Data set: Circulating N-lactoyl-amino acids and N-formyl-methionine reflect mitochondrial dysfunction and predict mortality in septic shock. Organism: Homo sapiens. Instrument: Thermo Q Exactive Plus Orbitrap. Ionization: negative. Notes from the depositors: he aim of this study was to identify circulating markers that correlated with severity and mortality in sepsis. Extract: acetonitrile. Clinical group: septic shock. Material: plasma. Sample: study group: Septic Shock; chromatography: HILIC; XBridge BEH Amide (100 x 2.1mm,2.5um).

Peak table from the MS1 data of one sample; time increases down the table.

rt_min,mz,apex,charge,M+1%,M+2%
4.25,279.233,5.3e4,-,-,-
4.25,187.098,5.0e4,-,-,-
4.26,295.140,1.0e6,-,-,-
4.26,82.954,4.9e5,-,-,-
4.26,182.049,4.3e5,-,-,-
4.26,233.078,4.1e5,-,-,-
4.26,302.055,3.3e5,-,-,-
4.26,296.074,3.0e5,-,-,-
4.26,188.093,2.9e5,-,-,-
4.26,143.046,2.8e5,-,-,-
4.26,159.056,1.5e5,-,-,-
4.26,194.906,1.3e5,-,-,-
4.26,203.046,9.6e4,-,-,-
4.26,195.052,9.4e4,-,-,-
4.26,219.087,8.7e4,-,-,-
4.26,229.048,7.3e4,-,-,-
4.26,241.108,6.9e4,-,-,-
4.26,119.045,6.6e4,-,-,-
4.26,115.921,6.4e4,-,-,-
4.28,575.171,1.0e6,1,30,-
4.28,91.051,5.5e5,-,-,-
4.28,306.058,5.1e5,-,-,-
4.28,506.112,3.8e5,-,-,-
4.28,301.021,3.4e5,-,-,-
4.28,541.266,3.3e5,1,38,-
4.28,495.224,3.2e5,-,-,-
4.28,103.015,2.8e5,-,-,-
4.28,253.072,2.4e5,-,-,-
4.28,419.229,1.7e5,-,-,-
4.28,253.050,1.3e5,-,-,-
4.28,166.984,6.3e4,-,-,-
4.28,125.900,6.2e4,-,-,-
4.28,166.023,5.9e4,-,-,-
4.28,311.071,5.8e4,-,-,-
4.28,377.145,5.8e4,-,-,-
4.30,574.092,8.9e5,1,26,8
4.30,487.132,7.3e5,-,-,-
4.30,304.123,7.0e5,1,16,-
4.30,401.016,6.0e5,-,-,-
4.30,600.169,4.5e5,-,-,-
4.30,265.044,4.2e5,-,-,-
4.30,580.112,3.8e5,1,21,-
4.30,452.077,3.6e5,1,25,-
4.30,217.977,2.8e5,-,-,-
4.30,401.145,2.7e5,-,-,-
4.30,350.089,2.5e5,-,-,-
4.30,325.066,1.9e5,-,-,-
4.30,327.024,1.9e5,-,-,-
4.30,253.108,1.9e5,-,-,-
4.30,244.060,1.8e5,-,-,-
4.30,509.114,1.6e5,-,-,-
4.30,271.155,1.4e5,-,-,-
4.30,246.008,1.1e5,-,-,-
4.30,279.039,1.0e5,-,-,-
4.30,110.025,8.9e4,-,-,-
4.30,183.041,8.9e4,-,-,-
4.30,159.030,8.6e4,-,-,-
4.30,819.240,8.5e4,-,-,-
4.32,251.114,7.4e5,-,-,-
4.32,200.104,7.3e5,1,9,-
4.32,417.213,4.3e5,1,25,-
4.32,235.003,4.1e5,-,-,-
4.32,616.145,3.0e5,-,-,-
4.32,168.012,2.7e5,-,-,-
4.32,271.130,2.7e5,-,-,-
4.32,394.058,1.3e5,-,-,-
4.32,563.170,9.8e4,-,-,-
4.32,177.129,6.9e4,-,-,-
4.32,454.093,5.9e4,-,-,-
4.32,329.021,5.8e4,-,-,-
4.34,527.213,5.8e5,1,28,-
4.34,212.002,5.7e5,-,-,-
4.34,427.086,4.8e5,1,12,-
4.34,350.039,4.0e5,-,-,-
4.34,124.023,3.5e5,-,-,-
4.34,412.040,2.3e5,-,-,-
4.34,410.060,1.8e5,-,-,-
4.34,394.029,1.7e5,-,-,-
4.34,234.976,1.6e5,-,-,-
4.34,384.080,1.5e5,1,30,-
4.34,294.113,1.4e5,-,-,-
4.34,135.082,1.3e5,-,-,-
4.34,650.140,1.3e5,-,-,-
4.34,411.177,1.2e5,-,-,-
4.34,368.049,1.2e5,-,-,-
4.34,416.011,9.8e4,-,-,-
4.34,112.999,7.9e4,-,-,-
4.34,449.068,7.7e4,-,-,-
4.34,125.900,7.6e4,-,-,-
4.36,140.010,4.3e5,-,-,-
4.36,244.083,3.1e5,-,-,-
4.36,139.026,2.4e5,-,-,-
4.36,184.013,1.8e5,-,-,-
4.36,97.005,1.6e5,-,-,-
4.36,96.021,1.4e5,-,-,-
4.36,231.018,1.3e5,-,-,-
4.36,539.250,9.8e4,-,-,-
4.36,301.093,5.2e4,-,-,-
4.36,112.015,5.1e4,-,-,-
4.38,613.359,1.0e6,1,34,10
4.38,207.087,5.7e5,-,-,-
4.38,217.053,3.9e5,-,-,-
4.38,165.005,3.3e5,-,-,-
4.38,220.063,2.7e5,-,-,-
4.38,269.140,2.3e5,-,-,-
4.38,300.040,2.0e5,-,-,-
4.38,363.105,1.3e5,-,-,-
4.38,231.099,1.2e5,-,-,-
4.38,237.113,9.6e4,-,-,-
4.38,140.035,8.7e4,-,-,-
4.38,219.066,8.3e4,-,-,-
4.38,122.025,7.2e4,-,-,-
4.38,304.068,6.2e4,-,-,-
4.38,376.200,6.2e4,-,-,-
4.40,147.066,7.8e5,-,-,-
4.40,261.029,6.4e5,-,-,-
4.40,144.030,4.9e5,-,-,-
4.40,158.082,4.5e5,-,-,-
4.40,414.096,4.1e5,1,25,28
4.40,127.040,4.0e5,-,-,-
4.40,247.063,3.5e5,-,-,-
4.40,289.070,2.8e5,-,-,-
4.40,307.090,2.4e5,-,-,-
4.40,97.041,2.3e5,-,-,-
4.40,252.065,2.0e5,-,-,-
4.40,415.198,1.6e5,-,-,-
4.40,138.023,1.5e5,-,-,-
4.40,223.009,1.5e5,-,-,-
4.40,193.072,1.2e5,-,-,-
4.40,197.057,1.2e5,-,-,-
4.40,318.997,1.0e5,-,-,-
4.40,547.141,9.9e4,-,-,-
4.40,92.026,9.8e4,-,-,-
4.40,203.093,9.4e4,-,-,-
4.40,181.123,8.5e4,-,-,-
4.40,291.067,8.1e4,-,-,-
4.40,429.177,8.0e4,-,-,-
4.40,201.038,7.8e4,-,-,-
4.40,277.119,7.4e4,-,-,-
4.40,329.088,6.8e4,-,-,-
4.40,318.102,6.7e4,-,-,-
4.40,240.975,6.0e4,-,-,-
4.40,114.056,5.9e4,-,-,-
4.40,577.150,5.8e4,-,-,-
4.40,185.057,5.3e4,-,-,-
4.42,225.113,1.1e6,1,12,-
4.42,286.039,5.8e5,1,11,-
4.42,155.108,2.6e5,-,-,-
4.42,193.035,2.0e5,-,-,-
4.42,170.068,1.7e5,-,-,-
4.42,362.080,1.3e5,-,-,-
4.42,177.077,1.2e5,-,-,-
4.42,325.077,1.1e5,-,-,-
4.42,172.958,7.8e4,-,-,-
4.42,98.967,7.4e4,-,-,-
4.42,115.921,7.2e4,-,-,-
4.42,265.019,6.5e4,-,-,-
4.44,233.026,6.6e5,-,-,-
4.44,288.091,5.7e5,-,-,-
4.44,195.064,5.3e5,-,-,-
4.44,172.062,4.2e5,-,-,-
4.44,212.090,3.7e5,-,-,-
4.44,267.124,3.0e5,-,-,-
4.44,174.077,2.8e5,-,-,-
4.44,197.049,2.6e5,-,-,-
4.44,235.023,2.3e5,-,-,-
4.44,243.018,2.3e5,-,-,-
4.44,211.072,2.1e5,-,-,-
4.44,131.084,2.0e5,-,-,-
4.44,213.088,1.8e5,-,-,-
4.44,152.058,1.7e5,-,-,-
4.44,343.103,1.5e5,-,-,-
4.44,309.086,1.4e5,-,-,-
4.44,357.083,1.3e5,-,-,-
4.44,170.081,1.1e5,-,-,-
4.44,209.045,1.1e5,-,-,-
4.44,463.105,6.3e4,-,-,-
4.46,363.081,4.4e5,-,-,-
4.46,93.035,3.0e5,-,-,-
4.46,219.078,2.2e5,-,-,-
4.46,196.048,2.1e5,-,-,-
4.46,257.140,2.1e5,-,-,-
4.46,137.024,1.6e5,-,-,-
4.46,261.055,1.6e5,-,-,-
4.46,179.021,1.5e5,-,-,-
4.46,300.084,1.4e5,-,-,-
4.46,336.061,1.0e5,-,-,-
4.46,205.072,9.2e4,-,-,-
4.46,128.072,7.7e4,-,-,-
4.46,359.135,7.4e4,-,-,-
4.46,92.928,7.0e4,-,-,-
4.46,204.971,6.4e4,-,-,-
4.46,180.029,5.4e4,-,-,-
4.46,170.082,5.4e4,-,-,-
4.48,98.025,8.7e5,-,-,-
4.48,227.129,5.7e5,1,14,-
4.48,157.051,4.5e5,-,-,-
4.48,342.106,3.1e5,-,-,-
4.48,211.098,2.0e5,-,-,-
4.48,246.981,8.2e4,-,-,-
4.50,293.105,1.3e6,1,10,-
4.50,381.152,8.9e5,-,-,-
4.50,74.025,8.2e5,-,-,-
4.50,406.045,4.6e5,1,18,-
4.50,309.100,3.9e5,-,-,-
4.50,317.051,3.2e5,-,-,-
4.50,292.109,2.9e5,-,-,-
4.50,312.130,2.7e5,-,-,-
4.50,330.083,2.6e5,-,-,-
4.50,99.007,2.3e5,-,-,-
4.50,315.073,2.1e5,-,-,-
4.50,320.116,1.8e5,-,-,-
4.50,380.137,1.8e5,-,-,-
4.50,242.065,1.6e5,-,-,-
4.50,354.141,1.4e5,-,-,-
4.50,359.056,1.2e5,-,-,-
4.50,223.020,1.1e5,-,-,-
4.50,364.009,1.0e5,-,-,-
4.50,270.135,9.5e4,-,-,-
4.50,308.104,8.7e4,-,-,-
4.50,276.091,8.2e4,-,-,-
4.50,248.082,7.6e4,-,-,-
4.50,280.104,7.6e4,-,-,-
4.50,231.068,6.6e4,-,-,-
4.50,118.970,5.7e4,-,-,-
4.50,147.947,5.4e4,-,-,-
4.52,102.056,1.0e6,-,-,-
4.52,161.046,9.5e5,1,7,-
4.52,211.082,8.6e5,1,10,4
4.52,282.005,7.5e5,-,-,-
4.52,310.119,7.3e5,-,-,-
4.52,100.077,7.0e5,-,-,-
4.52,116.929,5.0e5,-,-,-
4.52,126.056,4.0e5,-,-,-
4.52,283.078,3.8e5,-,-,-
4.52,249.079,3.5e5,-,-,-
4.52,137.036,2.8e5,-,-,-
4.52,252.089,2.6e5,-,-,-
4.52,165.077,2.4e5,-,-,-
4.52,181.010,2.4e5,-,-,-
4.52,166.048,2.1e5,-,-,-
4.52,116.973,1.8e5,-,-,-
4.52,194.067,1.8e5,-,-,-
4.52,255.035,1.7e5,-,-,-
4.52,143.035,1.6e5,-,-,-
4.52,220.083,1.6e5,-,-,-
4.52,339.110,1.5e5,-,-,-
4.52,262.019,1.3e5,-,-,-
4.52,231.992,1.3e5,-,-,-
4.52,379.996,1.0e5,-,-,-
4.52,145.064,1.0e5,-,-,-
4.52,250.987,8.3e4,-,-,-
4.52,243.099,8.0e4,-,-,-
4.52,127.015,7.8e4,-,-,-
4.52,257.114,7.1e4,-,-,-
4.52,251.093,7.1e4,-,-,-
4.52,117.929,5.8e4,-,-,-
4.52,219.124,5.7e4,-,-,-
4.54,176.057,3.9e5,1,19,-
4.54,235.063,3.8e5,-,-,-
4.54,285.062,3.6e5,-,-,-
4.54,300.112,3.3e5,-,-,-
4.54,185.013,2.0e5,-,-,-
4.54,392.131,1.9e5,-,-,-
4.54,230.047,1.8e5,-,-,-
4.54,188.036,1.1e5,-,-,-
4.54,138.018,9.1e4,-,-,-
4.54,215.129,9.1e4,-,-,-
4.54,337.125,8.3e4,-,-,-
4.54,191.093,7.4e4,-,-,-
4.54,281.126,7.0e4,-,-,-
4.54,233.066,7.0e4,-,-,-
4.54,306.101,6.3e4,-,-,-
4.54,174.041,6.3e4,-,-,-
4.54,389.109,5.6e4,-,-,-
4.56,77.021,1.2e6,-,-,-
4.56,146.046,8.2e5,-,-,-
4.56,260.072,6.9e5,-,-,-
4.56,365.120,6.8e5,-,-,-
4.56,199.018,5.3e5,-,-,-
4.56,304.085,4.1e5,-,-,-
4.56,150.040,4.0e5,-,-,-
4.56,278.093,3.5e5,-,-,-
4.56,285.094,3.1e5,-,-,-
4.56,326.074,2.8e5,-,-,-
4.56,106.066,2.6e5,-,-,-
4.56,120.997,2.3e5,-,-,-
4.56,382.154,2.2e5,-,-,-
4.56,150.056,2.1e5,-,-,-
4.56,369.134,2.1e5,1,33,-
4.56,239.093,1.8e5,-,-,-
4.56,155.028,1.2e5,-,-,-
4.56,296.099,1.1e5,-,-,-
4.56,155.046,1.1e5,-,-,-
4.56,184.062,9.3e4,-,-,-
4.56,154.015,8.7e4,-,-,-
4.56,106.041,7.2e4,-,-,-
4.58,367.136,1.1e6,-,-,-
4.58,82.030,7.2e5,-,-,-
4.58,102.020,6.9e5,-,-,-
4.58,311.062,4.1e5,-,-,-
4.58,374.113,3.4e5,-,-,-
4.58,354.094,3.2e5,-,-,-
4.58,371.149,3.0e5,1,27,-
4.58,88.004,2.7e5,-,-,-
4.58,383.167,2.4e5,-,-,-
4.58,342.141,2.4e5,-,-,-
4.58,207.051,2.4e5,-,-,-
4.58,159.030,1.8e5,-,-,-
4.58,372.097,1.7e5,-,-,-
4.58,173.057,1.7e5,-,-,-
4.58,247.063,1.4e5,-,-,-
4.58,340.125,1.3e5,-,-,-
4.58,119.039,1.1e5,-,-,-
4.58,422.065,1.0e5,-,-,-
4.58,307.084,9.4e4,-,-,-
4.58,282.119,9.3e4,-,-,-
4.58,233.057,8.6e4,-,-,-
4.58,223.009,8.3e4,-,-,-
4.58,310.107,7.4e4,-,-,-
4.58,329.099,7.2e4,-,-,-
4.58,506.124,5.6e4,-,-,-
4.58,498.014,5.4e4,-,-,-
4.58,339.141,5.2e4,-,-,-
4.60,129.019,7.3e5,-,-,-
4.60,147.030,6.5e5,-,-,-
4.60,434.021,3.3e5,-,-,-
4.60,432.163,2.6e5,-,-,-
4.60,259.013,1.9e5,-,-,-
4.60,483.151,1.6e5,1,28,-
4.60,302.661,1.3e5,-,-,-
4.60,394.147,1.3e5,-,-,-
4.60,549.155,1.2e5,-,-,-
4.60,92.038,6.2e4,-,-,-
4.60,356.157,6.0e4,-,-,-
4.60,361.125,5.7e4,-,-,-
4.60,432.002,5.7e4,-,-,-
4.62,113.061,6.6e5,-,-,-
4.62,211.001,4.1e5,-,-,-
4.62,223.098,3.6e5,-,-,-
4.62,410.060,3.5e5,-,-,-
4.62,100.041,3.3e5,-,-,-
4.62,319.021,3.2e5,-,-,-
4.62,316.051,3.1e5,-,-,-
4.62,157.025,2.3e5,-,-,-
4.62,124.023,2.2e5,-,-,-
4.62,132.997,1.9e5,-,-,-
4.62,179.108,1.8e5,-,-,-
4.62,195.035,1.7e5,-,-,-
4.62,789.065,1.7e5,-,-,-
4.62,215.104,1.7e5,-,-,-
4.62,393.045,1.6e5,-,-,-
4.62,127.051,1.6e5,-,-,-
4.62,168.012,1.4e5,-,-,-
4.62,113.036,1.4e5,-,-,-
4.62,110.007,1.1e5,-,-,-
4.62,208.006,1.0e5,-,-,-
4.62,811.047,1.0e5,-,-,-
4.62,153.997,8.7e4,-,-,-
4.62,874.154,8.5e4,-,-,-
4.62,365.019,8.1e4,-,-,-
4.62,235.082,6.3e4,-,-,-
4.62,98.007,6.0e4,-,-,-
4.62,148.040,6.0e4,-,-,-
4.62,476.032,5.8e4,-,-,-
4.64,412.040,7.8e5,1,15,8
4.64,437.035,5.7e5,1,15,-
4.64,212.002,3.5e5,-,-,-
4.64,197.082,3.3e5,-,-,-
4.64,368.049,2.7e5,-,-,-
4.64,250.076,1.9e5,-,-,-
4.64,326.125,1.9e5,1,24,-
4.64,430.005,1.5e5,-,-,-
4.64,282.997,1.4e5,-,-,-
4.64,180.060,1.4e5,-,-,-
4.64,332.145,1.1e5,-,-,-
4.64,132.030,9.6e4,-,-,-
4.64,366.034,8.8e4,-,-,-
4.64,145.051,8.8e4,-,-,-
4.64,123.997,8.2e4,-,-,-
4.64,282.067,8.1e4,-,-,-
4.64,217.119,7.1e4,-,-,-
4.64,159.078,6.3e4,-,-,-
4.64,199.062,5.7e4,-,-,-
4.64,440.034,5.5e4,-,-,-
4.66,175.061,6.8e5,1,8,-
4.66,416.011,5.1e5,1,18,-
4.66,328.107,3.1e5,-,-,-
4.66,94.981,2.6e5,-,-,-
4.66,173.082,2.6e5,-,-,-
4.66,154.062,2.6e5,-,-,-
4.66,283.030,2.5e5,-,-,-
4.66,511.108,2.3e5,-,-,-
4.66,119.017,2.2e5,-,-,-
4.66,543.281,1.6e5,-,-,-
4.66,141.067,1.2e5,-,-,-
4.66,178.072,1.0e5,-,-,-
4.66,324.093,9.9e4,-,-,-
4.66,529.118,9.7e4,-,-,-
4.66,210.077,9.5e4,-,-,-
